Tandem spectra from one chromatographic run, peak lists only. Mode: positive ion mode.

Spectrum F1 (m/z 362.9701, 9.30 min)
92.0731, 212; 111.9912, 240; 121.8938, 267;
155.0183, 189; 158.9637, 866; 159.9718, 249;
177.0842, 189; 225.9538, 217; 226.9513, 1000;
227.0252, 189; 235.2877, 184; 243.1041, 184;
243.1394, 253; 244.0953, 189; 285.0925, 226;
288.9228, 194; 336.1804, 244; 361.2075, 212

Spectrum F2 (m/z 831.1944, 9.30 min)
191.1228, 349; 216.9285, 307; 219.0576, 343;
226.9518, 609; 265.9628, 518; 346.2309, 337;
351.1946, 325; 362.9276, 374; 405.2200, 368;
492.9173, 349; 764.5840, 512; 827.6274, 1000;
828.5797, 470; 828.6228, 705; 828.6555, 729;
829.0812, 325; 829.3275, 362; 829.5981, 976

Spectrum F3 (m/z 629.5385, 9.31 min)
49.0706, 85; 221.1367, 68; 226.9568, 116;
317.1707, 1000; 318.1786, 180; 345.2897, 67;
365.1385, 65; 371.7586, 84; 373.2362, 81;
474.3138, 106; 503.3340, 79; 585.5674, 68;
585.6685, 65; 620.1119, 68; 626.5139, 125;
627.3627, 75; 627.4490, 77; 627.5145, 67

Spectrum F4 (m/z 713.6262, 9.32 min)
129.9852, 372; 158.9669, 465; 226.9562, 354;
261.1435, 285; 401.2291, 331; 403.2494, 314;
417.2293, 418; 419.2525, 308; 429.2613, 296;
431.2773, 413; 481.8138, 308; 514.9531, 320;
616.0580, 314; 647.4909, 354; 666.4341, 343;
695.4078, 354; 711.5114, 465; 711.5781, 1000

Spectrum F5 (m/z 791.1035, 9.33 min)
101.0612, 75; 226.9524, 93; 265.9597, 116;
294.9387, 73; 362.9255, 98; 430.9168, 100;
491.4770, 73; 724.1246, 82; 744.5473, 79;
756.4449, 100; 756.5255, 1000; 757.0270, 932;
757.5268, 310; 758.0319, 138; 760.2562, 87;
787.5601, 121; 788.5739, 92; 789.5581, 320

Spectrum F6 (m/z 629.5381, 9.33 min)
158.9673, 88; 170.9715, 100; 194.8208, 84;
199.1494, 86; 256.1638, 110; 317.1723, 1000;
318.1768, 170; 326.1913, 98; 329.2529, 104;
345.2339, 90; 349.2321, 86; 363.2156, 86;
466.7388, 100; 531.6832, 108; 626.4071, 120;
626.4398, 126; 627.4919, 152; 627.5742, 96

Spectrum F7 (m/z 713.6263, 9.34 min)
158.9678, 488; 197.9744, 473; 252.2072, 465;
265.9576, 1000; 296.1865, 480; 300.1249, 417;
333.1197, 394; 345.2177, 559; 401.2372, 473;
403.2390, 724; 429.2737, 433; 431.2740, 449;
543.3889, 410; 678.0337, 512; 709.5687, 441;
710.5355, 473; 711.5526, 795; 711.5644, 756

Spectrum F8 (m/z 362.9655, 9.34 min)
90.9748, 275; 105.0683, 302; 112.8700, 275;
129.0720, 231; 143.1185, 374; 158.9641, 1000;
160.9636, 247; 161.0191, 275; 226.9504, 302;
236.1507, 352; 247.1360, 214; 275.1273, 209;
279.1860, 231; 293.1485, 269; 305.1673, 258;
317.1965, 220; 319.2330, 220; 361.1964, 231

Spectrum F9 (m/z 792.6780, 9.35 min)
129.9895, 122; 226.9462, 123; 298.9097, 106;
362.9386, 110; 376.3249, 144; 429.2988, 92;
482.3062, 186; 554.8746, 87; 612.5383, 100;
722.5889, 114; 744.8503, 112; 756.5252, 740;
757.0262, 1000; 757.5332, 384; 758.0411, 137;
764.8625, 89; 788.5737, 83; 789.5639, 180

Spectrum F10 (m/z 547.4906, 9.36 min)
140.0284, 94; 147.8892, 149; 182.0823, 94;
212.9803, 96; 214.9262, 118; 215.0633, 96;
230.2624, 106; 237.1416, 130; 263.1625, 1000;
264.1605, 305; 265.1655, 94; 266.1313, 89;
275.0512, 113; 327.1721, 89; 429.2905, 87;
502.5549, 89; 518.3464, 89; 545.3574, 115

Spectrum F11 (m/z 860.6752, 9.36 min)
158.9640, 84; 226.9546, 97; 265.9613, 83;
280.9828, 72; 378.0529, 69; 441.0213, 71;
482.3204, 82; 545.3681, 89; 584.3973, 71;
617.4245, 69; 792.5927, 1000; 793.5919, 476;
794.5997, 149; 795.6075, 159; 841.5844, 73;
857.6624, 301; 858.6633, 238; 858.9083, 84

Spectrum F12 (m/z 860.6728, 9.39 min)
226.9521, 228; 263.2520, 109; 376.3144, 107;
391.2266, 103; 419.1172, 107; 447.3722, 128;
482.3116, 118; 581.3968, 107; 757.5150, 103;
792.5939, 1000; 793.5971, 323; 793.6998, 118;
794.5806, 105; 830.6188, 102; 857.5875, 216;
857.6634, 353; 857.7403, 119; 858.6692, 317

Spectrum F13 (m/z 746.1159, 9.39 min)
115.1109, 228; 173.1550, 316; 226.9464, 222;
243.1753, 312; 337.1038, 1000; 338.1076, 234;
339.2922, 188; 430.9242, 197; 543.3744, 188;
680.4872, 219; 725.1660, 228; 742.5795, 322;
743.0118, 253; 743.5516, 562; 744.0380, 509;
744.1918, 353; 744.4141, 200; 744.5374, 678

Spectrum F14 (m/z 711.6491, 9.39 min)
129.9912, 474; 158.9676, 672; 226.9534, 655;
301.1348, 431; 317.2175, 448; 345.1306, 422;
401.2258, 1000; 402.2319, 620; 417.2368, 776;
434.3401, 431; 561.8477, 431; 568.4091, 422;
667.8091, 448; 707.4719, 569; 707.5566, 474;
708.9960, 603; 709.4953, 612; 709.5651, 879

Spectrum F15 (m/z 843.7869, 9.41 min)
158.9630, 288; 226.9492, 261; 402.9528, 180;
404.2974, 153; 404.9414, 148; 430.9081, 234;
433.3403, 1000; 434.3445, 621; 451.3495, 227;
552.3370, 163; 585.3329, 227; 756.5197, 222;
757.0296, 259; 757.5172, 269; 839.6442, 167;
840.6577, 281; 841.5192, 175; 841.6810, 283

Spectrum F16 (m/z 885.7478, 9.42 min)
158.9609, 543; 205.0843, 321; 226.9498, 1000;
243.1069, 401; 298.9610, 333; 359.2126, 346;
362.9420, 457; 403.2310, 414; 431.2885, 358;
554.2607, 389; 603.4373, 395; 783.2015, 327;
850.0663, 327; 861.2403, 377; 881.6691, 346;
882.6633, 673; 883.6131, 420; 883.6691, 833

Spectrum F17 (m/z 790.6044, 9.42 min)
158.9633, 73; 226.9501, 208; 265.9573, 61;
430.9059, 49; 456.5474, 59; 756.0103, 56;
756.5230, 944; 757.0262, 1000; 757.5273, 492;
758.0337, 250; 758.5257, 59; 758.5893, 52;
767.0787, 48; 774.9470, 52; 787.1956, 56;
787.5663, 99; 788.5728, 100; 788.8569, 49

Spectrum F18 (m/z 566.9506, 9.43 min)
133.8663, 74; 158.9647, 410; 159.9656, 72;
184.8832, 82; 197.0217, 82; 226.9502, 1000;
226.9909, 143; 261.1037, 70; 294.9382, 127;
304.8308, 80; 362.9237, 130; 408.3252, 80;
430.9204, 115; 533.8340, 79; 563.9128, 74;
564.9053, 188; 565.0568, 114; 565.4177, 168

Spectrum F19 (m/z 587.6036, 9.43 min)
53.0295, 494; 107.9761, 461; 153.0846, 629;
158.9661, 854; 178.0527, 528; 187.1451, 461;
200.9516, 461; 204.9858, 405; 226.9637, 1000;
248.9014, 405; 402.7869, 461; 429.3513, 416;
445.3027, 461; 491.4842, 528; 528.3989, 416;
541.4511, 449; 584.4874, 551; 585.2953, 629

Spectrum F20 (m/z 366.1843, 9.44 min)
105.0679, 506; 116.0501, 494; 130.1650, 528;
147.1112, 461; 184.9751, 461; 214.7498, 629;
218.0769, 719; 231.1015, 483; 241.7226, 494;
243.0977, 1000; 244.1028, 832; 246.1888, 528;
247.0257, 719; 255.8638, 618; 299.1326, 472;
320.2022, 539; 347.2493, 584; 347.7238, 539

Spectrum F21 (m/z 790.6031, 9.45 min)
221.1568, 49; 226.9501, 114; 266.9688, 64;
362.9244, 78; 379.9070, 61; 430.9247, 52;
537.9043, 50; 690.4906, 50; 722.5726, 56;
756.5261, 788; 757.0282, 1000; 757.5280, 282;
758.0281, 90; 758.5405, 91; 759.5284, 67;
787.5585, 70; 788.5632, 67; 789.0804, 68

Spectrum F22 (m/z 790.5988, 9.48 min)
158.9645, 105; 191.1056, 91; 226.9529, 279;
243.9422, 157; 265.9582, 174; 311.9276, 126;
362.9290, 117; 430.9159, 124; 756.5237, 1000;
756.6522, 118; 756.9663, 142; 757.0280, 780;
757.5291, 430; 758.0366, 178; 760.1414, 94;
780.8824, 100; 787.5733, 118; 788.5676, 190

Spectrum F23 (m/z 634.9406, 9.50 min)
61.0057, 116; 109.1015, 96; 158.9620, 370;
162.7981, 83; 197.9812, 108; 226.9508, 1000;
247.9497, 85; 284.2629, 106; 287.1434, 98;
382.4432, 85; 401.2656, 91; 471.3388, 81;
480.3046, 100; 497.3405, 81; 599.4299, 108;
600.4284, 85; 601.4179, 100; 632.4433, 85

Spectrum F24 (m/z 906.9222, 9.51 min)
158.9646, 629; 191.0617, 144; 226.9516, 1000;
265.9609, 197; 286.9861, 158; 294.9352, 267;
362.9281, 722; 430.9141, 327; 430.9659, 165;
498.8935, 151; 566.9014, 195; 781.0516, 148;
872.6140, 244; 873.1070, 250; 873.6021, 237;
875.6411, 195; 903.6709, 209; 904.1916, 151

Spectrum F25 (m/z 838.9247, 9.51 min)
149.0186, 105; 158.9642, 490; 165.0743, 65;
167.0063, 64; 195.0153, 63; 200.9581, 66;
226.9513, 1000; 227.0545, 66; 265.9598, 98;
294.9449, 149; 362.9253, 245; 388.9023, 60;
430.9159, 177; 431.9985, 62; 498.9095, 84;
582.4005, 102; 817.5416, 67; 835.0680, 124

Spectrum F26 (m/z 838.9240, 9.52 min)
107.0466, 64; 127.0312, 64; 158.9631, 482;
197.9699, 91; 226.9531, 1000; 227.9562, 120;
233.1718, 69; 294.9395, 90; 301.2158, 73;
350.2253, 65; 362.9270, 227; 363.9253, 95;
399.3160, 71; 410.3788, 69; 430.9133, 171;
431.9365, 92; 566.8919, 116; 835.5677, 74

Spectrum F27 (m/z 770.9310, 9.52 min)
158.9625, 226; 158.9801, 95; 226.9522, 1000;
227.9551, 102; 262.2507, 119; 265.9682, 69;
294.9412, 136; 362.9288, 521; 417.2637, 69;
430.9141, 498; 498.9109, 110; 560.5429, 123;
566.8852, 135; 568.8654, 68; 634.8766, 79;
702.8644, 68; 752.6012, 67; 768.5507, 88

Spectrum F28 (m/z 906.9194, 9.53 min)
56.9366, 79; 158.9649, 262; 226.1624, 81;
226.9523, 1000; 227.9580, 100; 286.9945, 85;
362.9250, 347; 430.9132, 326; 431.9102, 96;
498.8913, 153; 517.8224, 79; 554.3699, 85;
566.9178, 83; 872.6087, 139; 873.1212, 148;
873.6208, 110; 903.6665, 96; 904.1740, 89

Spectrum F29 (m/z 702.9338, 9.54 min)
129.9954, 72; 156.9499, 77; 158.9642, 544;
170.1405, 67; 187.9982, 64; 205.0150, 67;
226.9520, 1000; 228.9580, 111; 294.9414, 98;
298.9239, 68; 301.2192, 68; 347.2246, 110;
362.9201, 190; 365.1510, 68; 390.1736, 65;
447.2644, 101; 498.9104, 84; 628.1792, 65

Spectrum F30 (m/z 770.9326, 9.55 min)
51.9147, 54; 90.9752, 50; 92.9123, 54;
145.0999, 50; 158.9625, 336; 226.9516, 1000;
226.9807, 72; 247.0860, 52; 262.2518, 117;
294.9404, 59; 362.9316, 285; 430.9146, 135;
489.2728, 48; 553.3259, 62; 667.1317, 49;
735.4919, 49; 768.4976, 53; 768.5557, 49

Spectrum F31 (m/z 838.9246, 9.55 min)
50.0800, 61; 127.8662, 66; 158.9654, 316;
197.9810, 65; 226.9506, 1000; 227.0663, 65;
243.9399, 62; 265.9597, 65; 294.9401, 228;
362.9270, 194; 430.9130, 248; 431.9208, 60;
435.2446, 61; 498.9011, 70; 763.0333, 71;
824.0184, 64; 834.5781, 62; 834.6434, 61

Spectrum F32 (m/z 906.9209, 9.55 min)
226.9518, 1000; 294.9417, 64; 295.9471, 81;
298.9101, 58; 362.9254, 435; 363.9379, 87;
378.1114, 59; 430.9127, 619; 431.9093, 87;
498.8989, 283; 499.9048, 57; 566.8857, 231;
634.8728, 205; 702.8647, 202; 703.8513, 58;
770.8405, 112; 840.6209, 83; 903.6876, 91

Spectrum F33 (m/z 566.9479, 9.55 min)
90.9807, 86; 106.9931, 86; 125.1265, 145;
129.9909, 93; 156.9499, 100; 158.9636, 557;
159.9712, 122; 160.9738, 91; 226.9514, 1000;
227.9545, 351; 228.9640, 102; 292.9954, 122;
300.1491, 95; 347.1431, 86; 354.1135, 97;
435.2404, 86; 550.4716, 91; 564.4327, 104

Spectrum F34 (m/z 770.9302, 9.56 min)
158.9620, 140; 223.2671, 24; 226.9510, 1000;
227.9520, 57; 228.9573, 27; 262.2474, 49;
265.9654, 28; 294.9387, 44; 362.9275, 277;
363.9280, 27; 364.9322, 28; 430.9119, 224;
498.9013, 183; 566.8802, 37; 634.8784, 42;
702.8514, 34; 752.5921, 24; 769.0848, 37

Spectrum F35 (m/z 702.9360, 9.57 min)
100.0598, 44; 139.9505, 47; 158.9640, 449;
163.8877, 47; 218.9324, 58; 226.9520, 1000;
294.9330, 82; 298.9711, 48; 362.9286, 157;
363.9311, 44; 372.3477, 44; 388.2697, 44;
423.2177, 48; 430.9110, 145; 431.1210, 55;
635.4899, 45; 643.8235, 46; 678.4564, 63

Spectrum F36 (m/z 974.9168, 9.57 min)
64.8942, 51; 158.9638, 432; 226.9509, 1000;
228.9519, 51; 259.1251, 51; 265.9715, 68;
294.9394, 126; 305.1365, 51; 362.9254, 212;
363.1653, 53; 426.9363, 51; 430.9160, 249;
432.9215, 71; 498.9016, 64; 566.7026, 55;
566.8883, 84; 786.4653, 52; 971.7030, 73

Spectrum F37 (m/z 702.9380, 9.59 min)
77.9943, 39; 82.1109, 41; 90.9770, 102;
129.9849, 42; 157.9875, 42; 158.9633, 828;
158.9961, 40; 176.9716, 39; 208.1838, 39;
226.9508, 1000; 227.9538, 82; 294.9364, 76;
362.9291, 192; 365.1388, 46; 385.7929, 39;
401.2309, 60; 430.9062, 118; 546.3340, 43

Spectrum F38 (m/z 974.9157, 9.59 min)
96.9513, 29; 158.9642, 254; 162.1990, 29;
193.0173, 30; 226.9514, 1000; 227.9557, 39;
286.9838, 82; 294.9387, 39; 341.1618, 35;
348.0091, 30; 362.9250, 287; 430.9129, 216;
498.9021, 95; 499.8911, 35; 566.8813, 102;
703.8678, 32; 770.8538, 37; 809.1893, 31

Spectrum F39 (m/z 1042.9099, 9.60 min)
158.9629, 282; 226.9529, 896; 362.9231, 661;
363.9368, 126; 430.9158, 1000; 431.9189, 128;
498.9041, 452; 566.8922, 283; 634.8727, 432;
702.8537, 372; 703.8491, 130; 770.8519, 377;
771.8556, 97; 838.8304, 225; 839.0095, 85;
906.8190, 217; 974.8134, 86; 1039.7212, 97

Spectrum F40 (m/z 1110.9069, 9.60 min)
158.9622, 221; 226.9495, 1000; 227.9559, 52;
286.9850, 60; 294.9449, 69; 352.9062, 58;
362.9232, 364; 363.9207, 55; 430.9140, 615;
498.8957, 154; 566.8840, 218; 634.9313, 62;
635.8532, 68; 636.9487, 52; 702.8630, 67;
770.8464, 83; 838.8362, 73; 906.8360, 79

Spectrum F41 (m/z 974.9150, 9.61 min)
158.9631, 333; 158.9937, 29; 205.8579, 30;
226.9513, 1000; 227.9548, 63; 234.0857, 29;
265.9636, 41; 286.9875, 57; 294.9394, 86;
328.2261, 31; 362.9261, 312; 430.9131, 304;
431.9119, 32; 498.8991, 137; 566.8914, 67;
634.8837, 77; 635.8632, 30; 661.4251, 28

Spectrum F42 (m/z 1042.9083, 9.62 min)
158.9610, 166; 226.9521, 1000; 227.9563, 68;
294.9362, 131; 362.9251, 452; 363.9323, 111;
430.9121, 631; 431.9107, 90; 498.9014, 470;
499.9110, 82; 566.8859, 348; 634.8746, 273;
702.8666, 211; 770.8473, 244; 771.8417, 81;
838.8377, 125; 906.8283, 225; 974.8033, 118

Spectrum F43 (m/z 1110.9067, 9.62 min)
158.9645, 274; 226.9517, 1000; 227.9575, 202;
294.9378, 239; 362.9229, 738; 430.9137, 907;
498.9003, 608; 566.8858, 775; 634.8756, 492;
702.8576, 374; 703.8617, 209; 770.8424, 487;
838.8382, 633; 839.8414, 246; 906.8284, 436;
974.8102, 522; 975.7845, 195; 1042.7965, 271

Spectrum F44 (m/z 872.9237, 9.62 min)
158.9608, 326; 206.0834, 55; 226.9513, 1000;
294.9392, 132; 362.9247, 317; 363.9319, 63;
364.9294, 54; 430.9107, 455; 469.9256, 70;
498.8979, 255; 566.8807, 152; 567.8937, 91;
634.8718, 154; 635.8814, 55; 702.8622, 251;
770.8517, 92; 771.8456, 65; 838.8237, 144

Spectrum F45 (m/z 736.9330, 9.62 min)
48.8978, 56; 56.0873, 45; 77.8713, 51;
158.9637, 591; 159.9631, 53; 160.9757, 44;
162.9674, 53; 189.0514, 52; 205.0854, 43;
226.9516, 1000; 227.9563, 72; 265.9564, 48;
294.9381, 54; 362.9277, 198; 430.9120, 178;
566.8940, 52; 707.3792, 48; 734.3142, 46

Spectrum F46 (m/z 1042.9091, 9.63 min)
158.9646, 362; 226.9514, 1000; 227.9575, 45;
228.9590, 31; 286.9878, 27; 294.9367, 79;
362.9263, 383; 363.9221, 38; 364.9361, 24;
376.9568, 27; 430.9134, 235; 431.9129, 28;
498.8999, 81; 499.9113, 35; 566.8887, 71;
634.8779, 44; 702.8608, 32; 906.8005, 26

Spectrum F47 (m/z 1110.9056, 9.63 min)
158.9624, 231; 226.9513, 1000; 362.9233, 470;
364.9313, 107; 430.9138, 905; 498.9020, 652;
566.8831, 234; 568.8859, 153; 634.8821, 242;
645.4946, 126; 702.8540, 407; 770.8528, 190;
838.8358, 367; 839.8480, 103; 906.8188, 248;
974.7969, 256; 1042.8091, 303; 1076.7747, 101

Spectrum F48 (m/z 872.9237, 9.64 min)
158.9637, 281; 226.9506, 1000; 265.9612, 160;
294.9352, 280; 362.9243, 600; 430.9099, 748;
431.9164, 183; 433.9457, 89; 498.9046, 276;
499.9122, 92; 566.8841, 417; 634.8717, 301;
635.0755, 92; 702.8674, 276; 704.8795, 95;
738.6533, 101; 770.8488, 334; 838.8337, 216

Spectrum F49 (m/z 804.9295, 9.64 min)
158.9637, 186; 185.0780, 73; 226.9516, 1000;
227.9589, 73; 294.9379, 170; 295.9667, 79;
327.2291, 71; 362.9256, 365; 364.9290, 71;
430.9116, 564; 431.9188, 89; 498.8934, 199;
566.8856, 155; 634.8699, 154; 678.7208, 96;
702.8615, 119; 770.8558, 124; 782.2828, 62

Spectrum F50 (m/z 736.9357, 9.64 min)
153.0625, 73; 158.9640, 269; 226.9512, 1000;
294.9394, 258; 335.2489, 60; 362.3964, 69;
362.9255, 598; 365.1326, 77; 430.4318, 75;
430.9135, 366; 447.3194, 56; 467.6787, 60;
498.8948, 135; 566.8901, 212; 634.8731, 206;
702.8624, 168; 703.8809, 113; 733.5591, 69

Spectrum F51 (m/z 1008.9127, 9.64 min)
158.9644, 286; 226.9501, 1000; 362.9288, 432;
363.9291, 97; 401.9394, 117; 430.9169, 273;
432.9131, 111; 498.8955, 182; 566.8840, 91;
634.8959, 90; 702.8802, 131; 703.8688, 92;
770.8526, 227; 906.8097, 88; 954.7815, 87;
974.7932, 85; 985.1895, 79; 1006.5883, 77

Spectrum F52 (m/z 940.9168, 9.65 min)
158.9643, 265; 226.9507, 1000; 228.9542, 88;
242.9268, 93; 265.9557, 123; 294.9395, 109;
362.9264, 400; 401.9454, 96; 430.9092, 676;
431.9139, 106; 479.3314, 96; 498.8980, 152;
566.8856, 254; 634.8820, 216; 702.8707, 177;
770.8520, 142; 838.8210, 141; 906.8171, 117

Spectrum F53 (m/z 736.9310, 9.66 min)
59.9570, 84; 158.9650, 375; 226.9531, 1000;
289.9225, 70; 294.9315, 105; 333.2025, 73;
362.9260, 488; 423.2959, 85; 430.9099, 458;
462.4945, 92; 498.9037, 107; 566.8950, 134;
567.8960, 101; 601.3918, 77; 619.3773, 70;
634.8828, 125; 715.1082, 71; 733.9004, 87

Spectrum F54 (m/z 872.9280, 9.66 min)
158.9644, 275; 164.9256, 150; 183.1544, 155;
226.9510, 1000; 283.0269, 160; 362.9240, 450;
430.9113, 578; 431.9187, 177; 499.9100, 140;
504.3347, 127; 537.9156, 190; 561.8755, 130;
566.8846, 177; 634.8707, 215; 752.4562, 137;
784.4152, 137; 848.3511, 152; 869.6497, 130

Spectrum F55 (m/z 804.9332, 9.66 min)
146.9778, 135; 147.0101, 135; 158.9636, 366;
226.9529, 1000; 285.9072, 157; 336.0325, 176;
337.2073, 165; 362.9221, 262; 363.9350, 146;
411.8816, 165; 430.9207, 231; 438.1816, 138;
498.9095, 209; 537.3278, 146; 566.8723, 234;
616.3622, 138; 702.8594, 251; 773.1058, 138

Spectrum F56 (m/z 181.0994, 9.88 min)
86.0772, 108; 95.9722, 299; 97.9684, 1000;
100.9369, 154; 101.9507, 104; 108.9352, 118;
109.9525, 106; 111.9637, 116; 112.9592, 214;
112.9904, 108; 113.9633, 287; 118.9404, 200;
128.9436, 128; 140.9526, 106; 141.9574, 417;
142.9639, 118; 159.9736, 111; 165.9131, 111

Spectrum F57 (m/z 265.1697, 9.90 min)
98.9571, 688; 119.0840, 584; 133.1084, 727;
136.9836, 909; 148.0778, 675; 154.9778, 610;
181.9562, 636; 188.0906, 610; 195.0981, 636;
199.8682, 597; 205.9011, 688; 217.0801, 610;
220.9883, 636; 244.1002, 688; 249.1404, 1000;
249.1749, 649; 263.1100, 623; 263.1873, 610

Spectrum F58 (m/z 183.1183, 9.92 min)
95.0519, 116; 95.0888, 142; 95.9731, 130;
97.9697, 1000; 98.9435, 125; 98.9675, 290;
100.9299, 241; 112.9569, 197; 117.9323, 122;
123.0750, 119; 126.9457, 119; 128.9371, 246;
137.9138, 125; 140.9485, 128; 141.9585, 388;
159.9669, 258; 163.0134, 142; 167.0393, 125

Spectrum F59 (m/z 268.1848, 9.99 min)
96.0218, 875; 100.9671, 734; 124.9884, 719;
130.9765, 797; 131.9523, 797; 133.0946, 781;
133.9701, 750; 152.9176, 781; 175.1146, 703;
177.0408, 829; 184.8836, 703; 189.0545, 844;
207.8976, 719; 209.1168, 672; 225.0627, 829;
249.1467, 1000; 250.1458, 781; 265.1395, 688

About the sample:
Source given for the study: LapTop
MS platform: maXis
Study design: 47 runs from 96-well plate positions, measured on a maXis instrument.
Title: LapTop v2
